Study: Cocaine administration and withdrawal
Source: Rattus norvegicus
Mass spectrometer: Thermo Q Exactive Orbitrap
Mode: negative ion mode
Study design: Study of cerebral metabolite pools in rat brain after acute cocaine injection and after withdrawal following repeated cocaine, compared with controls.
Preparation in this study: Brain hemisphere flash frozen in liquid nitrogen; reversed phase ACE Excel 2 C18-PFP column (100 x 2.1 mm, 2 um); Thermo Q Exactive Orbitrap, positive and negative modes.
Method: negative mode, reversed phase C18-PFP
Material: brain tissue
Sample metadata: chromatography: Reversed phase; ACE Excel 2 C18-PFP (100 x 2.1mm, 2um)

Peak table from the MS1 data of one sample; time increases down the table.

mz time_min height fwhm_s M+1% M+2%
522.9 0.67 1.7e4 5 - -
675.7 0.67 1.7e4 6 - -
531.8 0.67 1.7e4 4 - -
814.5 0.67 1.7e4 3 - -
432.9 0.67 1.7e4 4 - -
328.0 0.67 1.6e4 6 - -
677.7 0.67 1.4e4 6 - -
537.9 0.67 1.4e4 4 - -
223.1 0.67 1.3e4 3 - -
599.9 0.67 1.3e4 6 - -
750.1 0.67 3.6e4 4 64 -
90.1 0.67 3.3e4 3 - -
331.1 0.67 3.2e4 4 - -
222.1 0.67 3.1e4 4 - -
411.1 0.67 2.9e4 4 - -
406.1 0.67 2.8e4 4 - -
285.0 0.67 2.7e4 3 - -
414.9 0.67 2.7e4 3 - -
393.1 0.67 2.7e4 4 - -
350.2 0.67 2.6e4 2 - -
410.1 0.67 2.4e4 4 - -
159.1 0.67 2.4e4 6 - -
829.7 0.67 2.4e4 3 - -
203.0 0.67 2.2e4 4 - -
225.1 0.67 2.2e4 4 - -
144.1 0.67 2.1e4 4 - -
520.9 0.67 2.1e4 4 - -
607.0 0.67 2.1e4 5 - -
831.7 0.67 2.1e4 2 - -
902.5 0.67 2.0e4 3 - -
621.0 0.67 1.9e4 5 - -
577.0 0.67 1.9e4 4 - -
148.3 0.67 1.8e4 1 - -
582.0 0.67 1.8e4 4 - -
466.0 0.67 1.7e4 2 - -
504.3 0.67 1.7e4 4 - -
733.8 0.67 1.5e4 2 - -
827.7 0.67 1.5e4 3 - -
665.1 0.67 1.3e4 3 - -
911.9 0.67 1.3e4 5 - -
115.1 0.67 1.2e4 2 - -
130.1 0.68 2.9e4 2 - -
219.0 0.68 2.4e4 2 - -
593.8 0.68 2.3e4 3 - -
412.1 0.68 1.9e4 2 - -
460.7 0.68 1.9e4 2 - -
274.1 0.68 1.8e4 2 - -
194.0 0.68 1.8e4 2 - -
628.8 0.68 1.7e4 2 - -
122.2 0.68 1.6e4 2 - -
277.0 0.68 1.6e4 3 - -
484.2 0.68 1.4e4 2 - -
232.1 0.68 1.2e4 2 - -
369.1 0.69 3.2e4 5 - -
391.9 0.69 2.5e4 5 - -
103.0 0.69 2.2e4 3 - -
784.8 0.69 2.1e4 2 - -
601.9 0.69 1.7e4 2 - -
205.0 0.69 3.6e4 5 - -
250.9 0.69 3.6e4 4 - -
920.6 0.69 3.2e4 2 74 -
540.0 0.69 2.8e4 2 - -
882.2 0.69 2.3e4 4 - -
872.9 0.69 2.0e4 4 - -
914.1 0.69 1.7e4 1 - -
552.9 0.69 1.5e4 2 - -
568.9 0.69 1.5e4 1 - -
272.9 0.69 1.4e4 2 - -
176.1 0.69 8.6e3 2 - -
531.0 0.70 2.9e4 2 - -
721.1 0.70 2.8e4 2 - -
688.9 0.70 2.2e4 5 - -
752.9 0.70 1.2e4 2 - -
843.1 0.70 9.9e3 2 - -
96.1 0.70 8.8e3 2 - -
192.1 0.70 6.4e3 3 - -
692.2 0.71 3.2e4 2 - -
844.4 0.71 1.9e4 2 - -
856.8 0.71 1.2e4 2 - -
518.1 0.71 9.8e3 2 - -
706.0 0.71 7.2e3 7 - -
772.7 0.71 2.3e4 3 - -
710.1 0.71 2.3e4 4 22 -
969.9 0.71 1.2e4 2 - -
980.9 0.71 7.6e3 3 - -
627.4 0.71 5.5e3 2 - -
947.9 0.72 3.6e4 2 50 -
221.1 0.72 3.4e4 4 - -
321.9 0.72 2.8e4 3 - -
709.0 0.72 2.7e4 4 - -
671.3 0.72 2.3e4 7 - -
812.0 0.72 1.2e4 2 - -
795.8 0.72 1.1e4 2 - -
523.2 0.72 1.1e4 2 - -
890.8 0.72 9.6e3 3 - -
529.0 0.72 8.6e3 2 - -
644.0 0.72 7.9e3 2 - -
967.8 0.72 7.2e3 3 59 -
871.9 0.72 5.4e3 1 - -
851.9 0.72 5.1e3 4 - -
323.1 0.73 3.3e4 4 - -
786.0 0.73 3.3e4 2 38 -
598.8 0.73 2.8e4 2 - -
443.9 0.73 2.2e4 2 20 -
889.1 0.73 2.2e4 1 - -
959.8 0.73 1.8e4 2 - -
940.9 0.73 1.6e4 2 81 -
817.9 0.73 1.5e4 3 - -
530.3 0.73 1.1e4 3 - -
973.0 0.73 8.8e3 2 - -
704.3 0.73 6.0e3 2 - -
110.1 0.73 5.8e3 3 - -
805.2 0.73 5.7e3 2 - -
280.9 0.73 2.7e4 4 - -
207.9 0.73 1.9e4 3 - -
618.0 0.73 1.8e4 3 - -
425.8 0.73 7.6e3 2 - -
431.1 0.73 7.3e3 2 - -
696.3 0.73 6.8e3 3 - -
206.0 0.73 5.5e3 2 - -
844.9 0.74 3.0e4 2 - -
562.0 0.74 1.1e4 2 - -
163.2 0.74 5.4e3 3 - -
606.0 0.75 2.1e4 6 - -
362.1 0.75 1.1e4 3 - -
780.1 0.75 7.1e3 3 - -
188.1 0.75 6.5e3 3 - -
100.0 0.75 5.3e3 5 - -
158.0 0.75 2.9e4 2 - -
159.1 0.75 9.2e3 3 - -
446.0 0.75 7.7e3 3 34 -
380.1 0.75 6.3e3 4 - -
486.1 0.75 6.2e3 5 - -
367.1 0.76 9.7e3 6 - -
316.1 0.77 3.2e4 3 - -
478.8 0.77 2.1e4 2 22 10
365.1 0.77 2.0e4 5 - -
233.2 0.77 1.9e4 4 15 -
144.1 0.77 1.8e4 3 - -
372.1 0.77 9.1e3 5 - -
275.2 0.77 6.9e3 3 - -
259.1 0.77 6.7e3 4 - -
242.1 0.77 6.7e3 2 - -
484.3 0.77 5.8e3 6 - -
527.0 0.77 5.5e3 3 - -
274.2 0.78 1.0e4 3 - -
649.1 0.78 9.3e3 3 - -
251.2 0.78 8.8e3 2 - -
440.7 0.78 5.3e3 2 - -
160.1 0.78 1.7e4 4 - -
278.1 0.78 1.1e4 3 - -
414.0 0.78 9.7e3 3 - -
648.1 0.78 9.5e3 2 - -
771.0 0.79 2.1e4 2 36 -
239.2 0.79 1.4e4 3 23 -
299.1 0.79 1.3e4 3 29 -
305.1 0.79 1.0e4 2 - -
605.1 0.79 1.0e4 5 - -
493.0 0.79 6.2e3 2 - -
492.3 0.79 6.1e3 3 - -
756.7 0.80 3.4e4 3 33 10
601.2 0.80 2.2e4 4 22 -
658.1 0.80 2.0e4 7 - -
485.0 0.80 1.4e4 6 - -
443.0 0.80 8.1e3 4 - -
351.1 0.80 6.9e3 3 27 -
296.2 0.80 6.6e3 2 - -
779.1 0.80 6.5e3 2 - -
217.2 0.80 5.4e3 2 - -
383.2 0.81 3.1e4 2 19 20
425.1 0.81 3.0e4 2 - -
256.2 0.81 2.3e4 3 19 -
335.2 0.81 2.3e4 3 19 14
424.4 0.81 1.3e4 3 - -
839.2 0.81 1.0e4 2 60 16
541.1 0.81 5.7e3 2 32 -
549.0 0.81 2.3e4 2 29 -
85.0 0.81 8.6e3 2 - -
565.0 0.81 6.3e3 2 27 -
194.1 0.81 6.2e3 5 - -
86.1 0.81 5.6e3 2 - -
892.9 0.82 1.6e4 2 41 14
201.1 0.82 8.8e3 2 - -
181.1 0.83 1.4e4 3 19 -
700.1 0.83 6.5e3 2 - -
321.2 0.83 5.9e3 2 - -
292.2 0.84 1.7e4 2 18 13
325.2 0.84 5.7e3 2 21 -
236.0 0.84 2.0e4 2 - -
266.0 0.84 1.6e4 2 - -
206.1 0.85 1.4e4 2 21 -
215.1 0.85 1.0e4 2 - -
647.0 0.85 1.0e4 3 - -
359.1 0.86 2.0e4 2 23 4
276.1 0.86 1.3e4 2 - -
839.1 0.86 1.1e4 6 - -
845.2 0.86 7.9e3 2 - -
970.2 0.86 6.2e3 2 67 -
763.2 0.87 1.7e4 8 42 15
604.9 0.87 1.1e4 3 - -
820.1 0.87 7.6e3 3 - -
768.1 0.87 6.8e3 3 54 -
703.0 0.87 6.7e3 2 - -
235.1 0.88 2.7e4 2 - -
387.1 0.88 1.5e4 2 19 26
838.2 0.88 1.0e4 2 - -
142.1 0.88 6.5e3 2 - -
456.0 0.88 6.4e3 3 21 -
262.0 0.88 6.2e3 3 - -
245.1 0.88 6.1e3 2 - -
228.1 0.88 5.7e3 3 - -
108.0 0.88 5.7e3 2 - -
172.1 0.89 1.7e4 3 - -
208.1 0.89 8.0e3 4 - -
382.2 0.89 6.6e3 2 - -
237.1 0.89 6.0e3 3 - -
567.1 0.89 5.7e3 3 - -
178.1 0.89 5.6e3 1 - -
233.0 0.90 7.3e3 2 - -
831.1 0.91 8.7e3 2 - -
318.1 0.91 7.6e3 2 21 -
513.3 0.91 5.8e3 2 - -
199.2 0.92 7.1e3 3 - -
668.1 0.93 8.8e3 3 - -
587.0 0.93 7.3e3 4 - -
222.1 0.93 6.3e3 2 - -
482.2 0.93 6.3e3 2 26 -
333.2 0.93 5.4e3 2 - -
190.1 0.94 1.5e4 2 - -
612.1 0.94 1.4e4 3 19 8
393.2 0.94 1.1e4 2 21 -
346.2 0.94 7.3e3 2 - -
647.1 0.94 5.1e3 2 49 -
867.0 0.95 2.1e4 3 28 15
265.2 0.95 1.2e4 2 - -
357.1 0.96 1.6e4 2 - -
949.1 0.96 1.2e4 2 - -
205.1 0.96 9.1e3 2 - -
480.0 0.96 7.6e3 2 - -
542.2 0.96 7.2e3 4 38 -
288.2 0.96 5.9e3 2 - -
160.1 0.96 5.5e3 2 - -
589.0 0.97 2.4e4 2 26 7
187.1 0.97 1.3e4 2 20 -
971.2 0.97 8.5e3 2 42 29
366.2 0.98 3.4e4 2 23 5
226.1 0.98 1.2e4 2 - -
245.2 0.98 1.2e4 2 - -
542.3 0.98 1.1e4 3 26 22
611.0 0.98 6.6e3 1 - -
548.9 0.98 5.7e3 2 36 -
372.2 0.99 1.9e4 2 21 15
487.1 0.99 6.9e3 2 21 -
547.9 0.99 5.4e3 2 - -
243.1 0.99 3.6e4 2 12 -
363.0 0.99 2.3e4 2 19 -
111.0 1.00 3.4e4 2 - -
413.2 1.00 1.7e4 5 19 -
342.2 1.00 6.5e3 2 - -
147.0 1.01 1.5e4 3 - -
249.0 1.02 5.8e3 3 - -
300.1 1.03 6.3e3 3 - -
925.2 1.04 2.2e4 11 32 -
631.1 1.04 1.3e4 1 29 -
230.1 1.04 1.1e4 2 - -
259.2 1.04 9.2e3 2 17 20
303.1 1.04 9.1e3 3 24 -
413.7 1.04 6.4e3 3 - -
245.1 1.04 2.4e4 2 12 7
975.6 1.04 2.4e4 3 - -
791.3 1.04 1.5e4 3 24 -
767.0 1.04 1.1e4 6 46 14
628.1 1.04 7.8e3 2 - -
154.0 1.04 7.7e3 4 - -
215.1 1.04 6.4e3 4 25 -
447.2 1.04 5.9e3 2 32 -
397.1 1.05 3.3e4 2 24 8
405.2 1.05 3.3e4 2 - -
377.2 1.05 2.9e4 2 8 -
121.0 1.05 2.1e4 4 - -
394.1 1.05 9.1e3 2 36 -
271.2 1.05 8.2e3 3 - -
625.1 1.05 5.1e3 2 - -
976.0 1.06 3.3e4 2 50 -
253.1 1.06 2.3e4 4 - -
402.1 1.06 1.7e4 3 19 -
918.2 1.06 8.4e3 2 20 -
145.0 1.07 9.2e3 2 - -
217.1 1.07 7.0e3 5 - -
242.1 1.07 1.5e4 2 - -
254.1 1.09 2.1e4 2 - -
362.1 1.10 9.4e3 2 - -
849.0 1.10 6.1e3 5 38 -
299.1 1.11 3.7e4 2 17 -
767.0 1.11 7.7e3 3 42 -
168.1 1.13 1.0e4 3 - -
286.1 1.13 1.0e4 2 - -
251.1 1.13 5.6e3 2 - -
355.1 1.14 1.3e4 3 28 -
632.1 1.14 9.0e3 2 24 -
553.0 1.14 5.8e3 3 30 25
276.1 1.14 2.0e4 4 - -
577.2 1.14 1.8e4 3 25 9
322.2 1.14 8.6e3 2 18 -
542.2 1.15 1.2e4 2 36 -
233.1 1.16 8.5e3 2 - -
494.8 1.18 1.6e4 2 - -
361.1 1.18 9.9e3 2 - -
929.1 1.18 7.8e3 3 - -
494.1 1.19 2.5e4 2 - -
359.1 1.19 1.0e4 2 21 -
187.1 1.19 5.1e3 2 - -
135.0 1.19 2.5e4 3 13 -
216.1 1.19 1.1e4 2 12 20
180.0 1.20 3.4e4 3 14 -
358.1 1.21 1.7e4 3 - -
544.2 1.23 7.2e3 3 37 -
191.1 1.24 2.3e4 3 21 -
205.0 1.24 6.4e3 4 - -
236.1 1.25 1.4e4 3 - -
277.1 1.25 1.2e4 4 - -
205.3 1.25 9.1e3 3 - -
190.1 1.25 8.6e3 3 - -
162.1 1.25 8.2e3 3 - -
235.0 1.25 7.0e3 5 - -
299.1 1.25 6.2e3 3 - -
466.0 1.26 2.6e4 2 - -
447.0 1.26 1.4e4 3 15 10
485.0 1.27 5.9e3 2 25 -
210.1 1.27 5.2e3 2 - -
461.2 1.28 1.5e4 2 20 -
494.8 1.28 8.2e3 3 - -
230.1 1.29 7.4e3 2 22 -
396.2 1.29 6.6e3 2 - -
575.2 1.30 2.5e4 3 23 -
335.1 1.30 1.0e4 2 - -
181.1 1.30 5.9e3 2 - -
413.2 1.30 5.5e3 2 - -
398.2 1.31 1.8e4 2 21 -
499.3 1.31 8.6e3 2 49 14
137.0 1.31 6.8e3 2 - -
337.2 1.31 5.1e3 2 - -
582.3 1.32 1.2e4 2 30 12
491.2 1.32 8.0e3 3 36 13
473.0 1.33 1.2e4 2 31 -
370.2 1.33 9.7e3 2 - -
273.1 1.33 8.2e3 2 - -
192.1 1.33 6.1e3 2 - -
385.2 1.34 3.5e4 2 20 -
802.9 1.34 2.2e4 2 28 -
515.0 1.34 1.1e4 3 - -
329.2 1.34 1.0e4 1 - -
344.1 1.35 3.4e4 2 14 -
883.8 1.35 2.0e4 1 31 -
360.2 1.35 8.9e3 2 - -
148.1 1.35 6.4e3 2 - -
213.1 1.35 5.9e3 2 - -
224.1 1.35 1.9e4 2 - -
957.7 1.35 1.5e4 1 - -
503.0 1.35 1.3e4 2 34 -
841.4 1.35 9.5e3 1 23 -
876.7 1.35 6.0e3 1 27 -
930.6 1.35 5.8e3 1 - -
188.1 1.36 3.0e4 2 14 -
401.2 1.36 3.0e4 2 21 -
116.1 1.36 1.8e4 2 - -
581.3 1.36 8.5e3 2 - -
362.1 1.36 7.4e3 3 - -
858.0 1.36 6.5e3 2 - -
902.5 1.36 5.9e3 3 55 -
274.1 1.37 2.9e4 2 12 11
661.9 1.37 1.8e4 2 22 -
358.2 1.37 1.1e4 2 - -
260.2 1.38 9.4e3 2 - -
272.2 1.38 5.8e3 3 - -
155.1 1.39 1.3e4 2 15 -
149.0 1.39 1.1e4 2 - -
288.9 1.39 1.1e4 2 24 -
200.1 1.39 6.4e3 2 - -
578.3 1.39 5.2e3 2 - -
386.2 1.40 3.0e4 2 19 -
344.1 1.40 3.0e4 2 18 -
587.8 1.40 2.3e4 2 19 8
376.4 1.40 1.1e4 2 - -
373.4 1.40 9.6e3 2 - -
281.1 1.40 7.4e3 2 - -
341.1 1.40 7.3e3 2 - -
306.1 1.40 6.4e3 3 26 -
329.1 1.40 2.7e4 2 15 -
461.3 1.41 2.0e4 2 - -
404.2 1.41 8.4e3 2 - -
381.2 1.42 2.0e4 2 26 -
528.9 1.42 1.9e4 2 28 -
298.2 1.42 7.4e3 2 - -
722.9 1.42 6.6e3 3 40 -
342.0 1.42 5.5e3 3 - -
436.3 1.42 1.9e4 3 - -
116.1 1.42 8.9e3 2 - -
146.1 1.42 7.3e3 2 - -
88.1 1.42 6.8e3 2 - -
